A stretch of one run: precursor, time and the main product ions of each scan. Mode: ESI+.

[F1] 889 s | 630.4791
133.054 (999), 89.048 (893), 177.122 (355), 459.292 (167), 86.960 (119), 415.391 (100), 613.490 (87), 123.040 (72), 221.038 (58), 73.025 (54), 175.031 (43), 131.105 (43), 184.150 (41), 570.355 (39), 102.006 (34), 471.449 (33), 250.089 (33), 245.944 (30)

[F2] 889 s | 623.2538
567.227 (999), 393.061 (224), 525.246 (112), 175.173 (101), 255.010 (100), 449.233 (96), 313.163 (67), 369.212 (57), 566.825 (40), 511.183 (38), 581.188 (36), 337.043 (28), 581.591 (26), 180.974 (22), 435.130 (20)

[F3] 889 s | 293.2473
122.982 (999), 149.009 (327), 100.980 (250), 197.050 (186), 257.170 (178), 275.252 (143), 109.076 (108), 56.934 (90), 107.102 (89), 163.057 (84), 81.055 (72), 121.037 (70), 201.074 (60), 71.035 (58), 135.091 (48), 111.053 (46), 233.229 (45), 205.178 (42)

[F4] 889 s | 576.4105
89.079 (999), 133.036 (968), 277.171 (881), 184.125 (611), 129.994 (487), 233.250 (453), 177.130 (422), 102.127 (420), 88.028 (413), 559.457 (344), 165.212 (316), 104.007 (313), 516.374 (307), 476.328 (307), 284.133 (304), 202.100 (282), 322.066 (255), 86.016 (242)

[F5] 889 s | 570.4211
183.995 (999), 570.417 (712), 227.249 (471), 185.021 (391), 105.088 (311), 186.024 (225), 552.376 (210), 86.071 (122), 106.110 (74), 89.091 (59), 133.038 (47), 87.047 (28), 60.004 (26), 124.998 (22), 177.061 (21), 71.032 (20)

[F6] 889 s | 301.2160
173.134 (999), 133.082 (897), 255.166 (579), 283.122 (531), 159.092 (393), 109.140 (385), 147.041 (312), 131.012 (245), 161.080 (242), 185.081 (240), 95.109 (218), 241.906 (217), 241.180 (178), 199.109 (169), 145.049 (168), 83.025 (167), 171.111 (166), 81.000 (164)

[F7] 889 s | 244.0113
83.062 (999), 54.956 (809), 160.009 (308), 72.905 (209), 111.993 (137), 226.122 (115), 84.959 (109), 188.072 (98), 216.108 (75), 169.907 (64), 120.971 (64), 102.947 (62), 202.115 (58), 132.075 (56), 129.854 (51), 144.006 (51), 141.904 (51), 162.064 (50)

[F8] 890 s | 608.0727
86.033 (999), 130.040 (490), 87.010 (350), 131.025 (310), 224.941 (157), 590.927 (104), 591.414 (104), 111.969 (85), 68.897 (80), 133.151 (77), 553.034 (74), 239.061 (64), 221.101 (63), 113.089 (62), 527.153 (61), 547.192 (56), 138.014 (56), 70.016 (51)

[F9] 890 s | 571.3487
571.343 (999), 184.086 (682), 104.098 (546), 185.045 (304), 186.105 (297), 228.176 (256), 105.110 (255), 553.419 (249), 227.189 (247), 86.076 (86), 106.115 (83), 132.984 (78), 187.138 (60), 89.051 (55), 87.041 (38), 371.202 (33), 165.032 (32), 258.043 (29)

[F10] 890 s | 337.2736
319.222 (999), 94.996 (854), 81.018 (764), 109.097 (733), 123.108 (713), 121.146 (673), 69.000 (661), 281.147 (492), 56.969 (492), 83.057 (486), 221.188 (473), 277.140 (402), 66.973 (391), 151.004 (390), 87.090 (381), 107.130 (310), 249.251 (299), 85.074 (288)

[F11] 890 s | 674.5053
89.068 (999), 133.009 (552), 177.107 (275), 71.022 (187), 85.080 (167), 87.063 (140), 503.373 (129), 183.914 (115), 117.138 (91), 657.396 (90), 631.299 (83), 335.397 (78), 417.249 (77), 422.207 (76), 224.107 (74), 218.151 (74), 220.936 (73), 511.917 (72)

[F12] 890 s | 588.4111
88.954 (999), 133.068 (880), 104.137 (547), 245.207 (417), 289.171 (406), 125.136 (306), 184.122 (295), 177.062 (223), 570.351 (222), 417.208 (207), 175.092 (193), 350.299 (192), 485.209 (190), 68.983 (188), 469.165 (184), 87.035 (175), 527.334 (168), 271.074 (168)

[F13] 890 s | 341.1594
285.169 (999), 99.036 (922), 73.009 (898), 91.005 (883), 67.019 (290), 95.071 (249), 229.109 (244), 324.940 (223), 85.092 (210), 241.093 (170), 325.296 (137), 57.008 (127), 113.050 (126), 323.171 (124), 109.117 (116), 185.032 (104), 269.109 (85), 69.028 (63)

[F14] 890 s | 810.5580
89.029 (999), 133.121 (852), 184.022 (646), 291.275 (472), 247.137 (370), 176.999 (340), 147.009 (233), 86.891 (208), 85.068 (197), 121.016 (131), 175.038 (113), 793.576 (100), 273.236 (99), 289.090 (98), 130.951 (98), 135.051 (92), 149.074 (89), 462.136 (89)

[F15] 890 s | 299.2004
95.109 (999), 83.014 (885), 97.099 (792), 281.138 (735), 81.042 (731), 109.128 (671), 56.913 (667), 68.992 (612), 253.159 (521), 71.095 (449), 123.069 (360), 54.930 (297), 67.004 (265), 282.994 (248), 137.167 (244), 135.060 (241), 211.110 (240), 263.192 (240)

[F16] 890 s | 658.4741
227.213 (999), 133.126 (357), 89.009 (295), 104.111 (195), 531.280 (179), 177.046 (130), 590.346 (112), 71.010 (99), 87.083 (95), 641.549 (67), 117.044 (42), 85.086 (37), 146.863 (32), 640.360 (30), 175.129 (30), 309.098 (29), 123.118 (29), 261.976 (28)

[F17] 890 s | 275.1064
105.034 (999), 197.112 (545), 257.175 (453), 95.091 (213), 109.112 (210), 201.136 (187), 56.946 (160), 148.994 (150), 107.124 (146), 135.054 (136), 121.094 (118), 81.029 (115), 163.094 (94), 145.151 (92), 159.107 (89), 175.151 (83), 229.199 (80), 147.018 (75)

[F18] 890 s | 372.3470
129.017 (999), 111.075 (742), 286.015 (623), 146.980 (498), 73.010 (497), 91.060 (428), 130.008 (402), 101.030 (402), 356.064 (352), 112.055 (308), 71.056 (302), 97.053 (243), 283.150 (242), 83.049 (237), 56.908 (211), 74.040 (208), 95.071 (196), 284.992 (190)

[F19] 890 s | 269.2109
98.990 (999), 54.961 (355), 213.105 (278), 57.003 (197), 95.107 (195), 68.935 (185), 109.028 (168), 81.050 (159), 83.045 (152), 97.073 (127), 85.020 (85), 107.052 (85), 137.076 (82), 149.019 (78), 71.053 (73), 227.144 (70), 185.129 (70), 171.012 (67)

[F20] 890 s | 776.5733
133.148 (999), 89.011 (882), 85.042 (450), 71.024 (420), 184.022 (337), 83.086 (313), 87.012 (172), 101.137 (160), 201.046 (155), 117.074 (151), 257.149 (150), 457.245 (139), 227.983 (131), 227.046 (129), 629.385 (129), 671.787 (122), 103.969 (119), 99.120 (104)

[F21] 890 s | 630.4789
89.018 (999), 133.058 (649), 217.265 (436), 194.987 (416), 176.960 (276), 139.063 (266), 184.143 (245), 193.221 (230), 568.233 (222), 134.032 (217), 595.411 (180), 90.033 (167), 123.163 (164), 571.451 (160), 205.106 (157), 614.266 (146), 71.057 (134), 161.171 (133)

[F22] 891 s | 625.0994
239.069 (999), 130.055 (779), 225.017 (777), 85.989 (624), 221.100 (550), 240.123 (513), 296.096 (482), 295.177 (481), 225.994 (411), 299.165 (402), 370.214 (321), 222.099 (281), 149.012 (254), 167.055 (228), 569.254 (226), 300.051 (224), 369.163 (167), 104.080 (143)

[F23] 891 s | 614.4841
227.229 (999), 133.081 (187), 177.145 (72), 597.447 (38), 70.986 (36), 104.090 (35), 226.831 (28), 87.080 (25)

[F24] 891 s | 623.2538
239.043 (999), 225.101 (701), 295.094 (679), 221.066 (673), 568.242 (480), 299.076 (424), 369.130 (348), 149.028 (248), 167.071 (202), 313.131 (171), 227.078 (120), 567.126 (117), 394.101 (98), 104.110 (75), 73.038 (65), 507.304 (61), 281.079 (54), 91.095 (47)

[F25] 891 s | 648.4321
102.071 (999), 531.256 (536), 104.037 (534), 103.012 (463), 119.060 (430), 291.272 (423), 132.967 (381), 88.985 (307), 126.100 (306), 146.956 (299), 184.111 (281), 613.278 (186), 590.334 (176), 191.009 (174), 85.062 (153), 177.209 (122), 121.060 (121), 202.032 (120)

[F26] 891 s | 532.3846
133.120 (999), 221.014 (795), 239.031 (727), 225.049 (663), 149.044 (425), 515.225 (391), 299.108 (347), 167.033 (293), 89.013 (293), 104.099 (270), 295.233 (254), 159.015 (195), 474.427 (193), 111.013 (186), 516.309 (179), 165.105 (178), 119.054 (173), 72.986 (171)

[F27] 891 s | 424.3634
85.024 (999), 99.024 (196), 59.921 (187), 89.036 (108), 83.023 (94), 133.053 (81), 69.094 (80), 56.982 (74), 144.138 (60), 81.038 (58), 239.109 (43), 71.073 (41), 184.124 (41), 109.066 (39), 364.319 (32), 95.065 (30), 123.033 (29), 406.243 (27)

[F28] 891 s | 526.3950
385.300 (999), 227.204 (475), 133.068 (67), 93.047 (65), 81.058 (45), 66.988 (44), 89.059 (40), 91.032 (38), 119.092 (34), 95.114 (33), 131.046 (28), 121.088 (28), 79.013 (28), 100.120 (26), 105.130 (26), 107.141 (25), 147.097 (22), 426.238 (21)

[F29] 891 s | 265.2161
95.118 (999), 56.965 (829), 80.951 (816), 247.199 (771), 68.981 (718), 149.056 (555), 121.079 (527), 135.135 (519), 109.140 (497), 97.046 (468), 106.999 (437), 54.933 (414), 159.083 (395), 123.147 (379), 209.097 (377), 67.010 (348), 223.147 (324), 70.929 (297)

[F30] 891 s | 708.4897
87.027 (999), 133.149 (743), 89.046 (386), 130.960 (370), 291.294 (328), 71.039 (262), 184.076 (244), 702.093 (171), 174.957 (169), 219.068 (169), 163.009 (165), 690.512 (160), 247.188 (156), 407.012 (146), 209.144 (141), 531.470 (132), 241.008 (129), 462.156 (124)

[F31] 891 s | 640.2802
623.312 (999), 567.240 (685), 337.311 (149), 183.931 (123), 393.046 (106), 542.327 (98), 483.184 (88), 581.199 (85), 622.333 (69), 511.153 (69), 216.241 (67), 391.726 (63), 123.128 (63), 449.385 (57), 569.504 (53), 432.681 (51), 133.167 (49), 313.146 (47)

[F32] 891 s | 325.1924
269.084 (999), 213.037 (205), 56.917 (142), 307.227 (79), 297.215 (54), 95.057 (44), 68.995 (33), 85.061 (25), 241.122 (24), 97.022 (24), 54.973 (22), 121.044 (22), 123.017 (21)

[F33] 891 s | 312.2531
56.926 (999), 183.085 (829), 121.009 (673), 255.266 (449), 222.122 (383), 89.022 (349), 165.138 (261), 95.108 (228), 221.025 (215), 102.130 (181), 240.155 (169), 226.056 (164), 107.100 (156), 284.218 (140), 238.926 (134), 239.252 (130), 249.260 (122), 239.816 (120)

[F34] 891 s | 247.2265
44.914 (999), 57.037 (966), 88.974 (494), 107.080 (407), 135.068 (383), 121.058 (344), 95.104 (328), 71.066 (324), 148.944 (323), 84.999 (303), 219.101 (278), 81.098 (263), 145.053 (262), 177.172 (243), 163.150 (242), 229.278 (238), 109.033 (209), 189.032 (197)

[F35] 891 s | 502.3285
88.107 (999), 86.009 (632), 443.280 (460), 133.121 (219), 118.960 (188), 184.030 (165), 485.304 (156), 89.044 (152), 359.202 (129), 162.960 (121), 121.030 (116), 125.077 (107), 135.044 (104), 361.250 (103), 291.318 (102), 104.041 (95), 71.068 (87), 165.014 (78)

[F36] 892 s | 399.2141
199.059 (999), 315.164 (916), 56.956 (647), 101.053 (511), 85.070 (438), 111.021 (436), 128.984 (413), 213.045 (408), 71.067 (350), 299.162 (348), 83.113 (346), 119.097 (296), 54.996 (266), 123.076 (191), 381.166 (184), 95.116 (183), 339.280 (172), 142.971 (168)

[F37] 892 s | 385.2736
225.056 (999), 239.002 (520), 221.076 (359), 91.033 (288), 299.074 (242), 167.040 (174), 149.039 (170), 72.973 (169), 226.962 (163), 98.996 (155), 67.037 (129), 295.073 (128), 78.992 (125), 93.081 (120), 81.078 (119), 95.113 (119), 119.146 (107), 123.122 (102)

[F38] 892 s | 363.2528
149.031 (999), 202.197 (398), 123.081 (392), 56.949 (341), 143.037 (227), 102.063 (192), 80.972 (161), 184.109 (147), 216.235 (132), 345.116 (131), 251.112 (114), 145.023 (106), 84.054 (105), 307.066 (93), 95.066 (81), 285.141 (80), 193.160 (67), 250.762 (64)

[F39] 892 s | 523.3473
184.095 (999), 186.059 (653), 185.091 (527), 187.087 (134), 505.399 (53), 104.127 (22)

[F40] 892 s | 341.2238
285.233 (999), 91.048 (943), 72.995 (820), 99.029 (687), 229.163 (291), 66.982 (263), 324.920 (262), 95.107 (201), 113.037 (159), 83.090 (152), 323.067 (138), 241.043 (132), 54.944 (131), 97.116 (126), 69.062 (119), 56.964 (117), 109.084 (116), 123.080 (108)

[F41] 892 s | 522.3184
184.069 (999), 185.042 (447), 186.036 (293), 504.349 (27)

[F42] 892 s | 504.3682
445.268 (999), 290.207 (610), 299.270 (526), 146.961 (440), 102.115 (227), 86.066 (208), 123.067 (111), 87.975 (98), 184.067 (94), 299.997 (77), 121.079 (74), 88.991 (70), 136.069 (67), 133.091 (64), 407.329 (57), 166.037 (51), 454.306 (46), 334.722 (43)

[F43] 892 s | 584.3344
104.105 (999), 184.119 (709), 457.199 (384), 516.359 (212), 566.387 (140), 86.032 (99), 133.032 (77), 87.056 (65), 89.088 (57), 513.313 (49), 461.250 (40), 227.251 (38), 164.895 (36), 376.808 (35), 131.062 (35), 85.095 (34), 457.736 (32), 216.005 (30)

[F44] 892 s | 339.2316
339.231 (999), 283.126 (988), 83.051 (145), 227.134 (131), 56.963 (128), 321.264 (121), 68.983 (110), 121.062 (87), 109.052 (86), 85.001 (82), 95.110 (80), 199.137 (76), 81.082 (71), 135.084 (69), 71.040 (66), 123.099 (62), 141.085 (61), 175.008 (55)

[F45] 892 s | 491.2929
418.280 (999), 184.036 (772), 104.081 (453), 362.164 (390), 474.355 (288), 89.075 (225), 133.064 (166), 361.129 (148), 417.204 (145), 70.994 (128), 216.063 (98), 57.011 (88), 121.109 (76), 177.086 (72), 202.183 (67), 307.137 (64), 363.064 (62), 338.373 (60)

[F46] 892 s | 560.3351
184.040 (999), 349.306 (210), 103.130 (162), 291.179 (150), 133.161 (143), 104.040 (120), 89.019 (97), 147.084 (95), 247.162 (94), 223.086 (82), 87.086 (72), 417.242 (67), 165.035 (63), 525.233 (63), 209.187 (62), 121.134 (58), 542.182 (52), 501.251 (52)

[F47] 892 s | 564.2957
119.091 (999), 279.118 (112), 133.079 (109), 129.042 (44), 547.328 (37), 413.278 (32), 111.114 (21)

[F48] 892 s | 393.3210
57.002 (999), 70.974 (896), 85.072 (815), 89.087 (588), 337.134 (467), 375.346 (357), 149.015 (328), 133.097 (313), 151.014 (163), 150.037 (146), 180.918 (144), 68.956 (133), 109.064 (122), 195.246 (113), 163.094 (109), 235.170 (107), 194.943 (104), 99.104 (103)

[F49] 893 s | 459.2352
225.051 (999), 239.095 (938), 299.020 (853), 149.005 (645), 166.975 (583), 221.068 (521), 371.156 (489), 403.201 (435), 295.110 (242), 89.089 (230), 72.997 (228), 313.251 (175), 281.015 (165), 133.095 (144), 369.089 (141), 347.112 (118), 127.098 (111), 385.220 (110)

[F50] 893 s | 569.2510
184.021 (999), 184.998 (229), 551.375 (205), 105.118 (175), 86.120 (82)

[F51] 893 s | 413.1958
133.050 (999), 129.023 (379), 313.346 (177), 111.089 (174), 119.063 (141), 83.031 (139), 135.050 (132), 279.141 (121), 68.961 (100), 84.983 (72), 70.953 (60), 150.970 (59), 107.058 (55), 312.319 (53), 81.003 (52), 56.947 (49), 183.967 (45), 395.289 (44)

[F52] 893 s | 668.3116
595.234 (999), 651.355 (666), 539.202 (330), 483.158 (62), 435.197 (46), 542.257 (43), 119.148 (32), 650.207 (31), 133.142 (30), 283.231 (29), 104.052 (28), 183.957 (27), 123.116 (25), 135.107 (23), 597.566 (23), 568.147 (21), 596.138 (20)

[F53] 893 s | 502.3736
502.377 (999), 88.063 (304), 443.352 (149), 86.083 (135), 133.113 (67), 89.055 (65), 359.177 (56), 291.248 (56), 119.113 (49), 162.999 (46), 121.014 (37), 164.902 (33), 184.002 (32), 442.267 (32), 102.051 (28), 81.040 (24), 485.289 (22), 85.050 (21)

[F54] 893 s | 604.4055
102.949 (999), 89.100 (807), 133.095 (791), 183.998 (719), 165.059 (698), 291.127 (651), 104.074 (644), 570.304 (582), 87.040 (508), 292.145 (488), 85.070 (420), 350.254 (408), 209.173 (333), 135.054 (331), 102.094 (329), 122.960 (300), 148.993 (298), 247.206 (297)

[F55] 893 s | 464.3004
361.016 (999), 155.051 (544), 431.051 (367), 87.998 (336), 343.099 (250), 360.129 (210), 359.007 (200), 149.080 (183), 141.181 (160), 72.966 (129), 323.133 (121), 91.030 (116), 166.960 (110), 71.056 (106), 123.102 (100), 170.987 (99), 201.986 (85), 184.046 (84)

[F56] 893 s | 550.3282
239.056 (999), 221.081 (708), 224.986 (450), 299.054 (395), 295.114 (371), 550.335 (366), 369.127 (354), 149.022 (204), 166.947 (180), 119.073 (116), 355.047 (105), 313.076 (98), 120.086 (86), 226.985 (71), 281.088 (65), 73.062 (64), 86.030 (50), 91.092 (36)

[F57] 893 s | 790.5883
89.093 (999), 133.060 (960), 184.086 (227), 87.056 (198), 85.105 (167), 176.939 (163), 338.344 (135), 457.429 (130), 740.613 (130), 699.734 (129), 315.339 (127), 70.974 (122), 522.333 (120), 131.148 (118), 117.088 (115), 450.368 (111), 455.827 (109), 149.191 (100)

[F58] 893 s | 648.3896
102.088 (999), 119.061 (454), 126.150 (307), 133.038 (105), 279.167 (92), 102.988 (91), 85.028 (83), 547.299 (55), 291.167 (43), 104.105 (39), 184.053 (38), 147.020 (37), 531.251 (35), 413.209 (32), 88.984 (30), 135.100 (28), 124.021 (26), 152.005 (25)

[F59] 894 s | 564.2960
119.093 (999), 120.062 (364), 133.072 (105), 279.053 (80), 280.150 (65), 129.028 (50), 548.297 (48), 134.104 (37), 414.170 (32), 111.098 (31)

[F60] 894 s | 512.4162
184.082 (999), 133.085 (495), 327.193 (443), 89.078 (398), 494.392 (202), 177.056 (159), 86.100 (74), 283.127 (43), 258.090 (35), 239.187 (34), 71.053 (30), 57.011 (27), 221.125 (26), 329.336 (23), 59.988 (22), 85.067 (22)

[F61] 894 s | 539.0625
61.968 (999), 479.186 (724), 417.872 (530), 302.027 (500), 299.911 (483), 301.086 (468), 299.055 (452), 184.069 (409), 104.090 (349), 418.263 (310), 133.047 (301), 361.056 (276), 381.293 (250), 148.880 (250), 223.071 (236), 166.967 (219), 185.078 (202), 365.330 (197)

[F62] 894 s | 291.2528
85.071 (999), 273.226 (835), 89.078 (748), 255.243 (642), 121.123 (620), 56.964 (590), 123.101 (560), 109.057 (485), 71.070 (465), 95.040 (395), 135.139 (367), 199.119 (346), 107.058 (319), 231.175 (309), 245.180 (286), 133.112 (286), 80.989 (272), 147.110 (265)

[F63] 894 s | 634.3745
133.132 (999), 89.079 (922), 291.300 (851), 247.258 (397), 177.105 (333), 617.470 (282), 165.084 (204), 87.122 (177), 335.256 (151), 121.136 (137), 209.116 (117), 491.353 (110), 131.136 (91), 147.082 (88), 273.217 (86), 221.115 (81), 175.138 (70), 191.117 (69)

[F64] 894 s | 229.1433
100.059 (999), 68.977 (463), 108.040 (325), 54.952 (322), 114.058 (228), 150.963 (216), 115.122 (214), 145.120 (202), 57.028 (198), 83.089 (186), 158.998 (185), 88.101 (161), 173.073 (154), 211.270 (145), 105.084 (143), 187.182 (105), 109.082 (102), 81.017 (96)

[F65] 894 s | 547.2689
119.113 (999), 120.091 (557), 121.067 (109), 133.140 (51), 134.045 (30), 164.988 (24)

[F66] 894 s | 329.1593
187.062 (999), 99.023 (981), 128.966 (443), 139.025 (183), 269.315 (172), 157.016 (170), 227.182 (147), 240.076 (139), 311.167 (124), 222.041 (117), 185.117 (114), 175.019 (104), 213.073 (94), 198.990 (82), 268.969 (79), 97.009 (71), 56.974 (69), 83.031 (69)

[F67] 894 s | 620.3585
74.072 (999), 119.104 (951), 133.077 (267), 279.003 (79), 277.264 (78), 183.973 (75), 146.940 (60), 413.086 (58), 602.469 (57), 547.224 (54), 603.453 (52), 87.056 (49), 129.062 (44), 233.159 (40), 134.955 (36), 130.980 (32), 121.046 (31), 111.065 (28)

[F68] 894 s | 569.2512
227.236 (999), 184.112 (604), 104.087 (550), 185.102 (225), 105.100 (197), 552.361 (171), 186.057 (160), 133.046 (126), 89.087 (108), 86.103 (67), 177.073 (57), 71.007 (48), 553.396 (40), 85.050 (34), 86.982 (28), 123.080 (27), 103.013 (22)

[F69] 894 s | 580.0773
73.983 (999), 133.134 (757), 562.022 (625), 89.003 (266), 278.987 (264), 524.134 (258), 118.969 (253), 84.013 (220), 562.390 (170), 524.506 (167), 239.117 (163), 184.047 (140), 429.160 (136), 553.989 (129), 72.910 (128), 538.158 (124), 419.112 (121), 393.771 (121)

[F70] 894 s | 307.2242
121.069 (999), 289.222 (832), 95.097 (614), 135.026 (501), 149.080 (443), 81.078 (428), 109.131 (393), 123.059 (354), 57.002 (344), 99.094 (309), 107.132 (296), 71.074 (282), 132.998 (280), 251.161 (279), 271.286 (266), 213.003 (257), 137.143 (250), 151.156 (214)

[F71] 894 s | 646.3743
118.978 (999), 133.038 (542), 89.026 (470), 83.028 (178), 133.970 (123), 177.145 (119), 135.040 (103), 547.528 (99), 495.687 (94), 80.993 (86), 629.266 (84), 279.027 (82), 123.133 (80), 547.085 (79), 460.118 (77), 461.488 (74), 184.153 (69), 71.008 (62)

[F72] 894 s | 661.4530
89.093 (999), 133.117 (780), 291.203 (613), 247.201 (427), 86.970 (294), 71.034 (283), 121.136 (243), 85.072 (220), 177.116 (200), 164.968 (181), 147.023 (116), 149.070 (113), 131.068 (93), 135.093 (80), 335.219 (74), 209.157 (74), 163.087 (68), 273.290 (60)

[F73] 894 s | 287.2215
180.087 (999), 181.078 (667), 195.057 (53), 269.142 (35), 111.100 (33), 69.018 (29)

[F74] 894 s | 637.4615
89.041 (999), 133.147 (719), 134.053 (466), 90.035 (416), 291.242 (382), 292.265 (366), 525.157 (314), 135.118 (300), 581.247 (297), 74.066 (235), 248.135 (231), 87.022 (202), 165.072 (200), 620.369 (196), 88.097 (196), 293.074 (188), 620.736 (175), 91.075 (172)

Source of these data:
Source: Homo sapiens
Mass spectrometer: Orbitrap Eclipse
Sample: method: MS/MS in quadrupole linear ion trap; material: plasma (NIST SRM 1950 reference material)
Study: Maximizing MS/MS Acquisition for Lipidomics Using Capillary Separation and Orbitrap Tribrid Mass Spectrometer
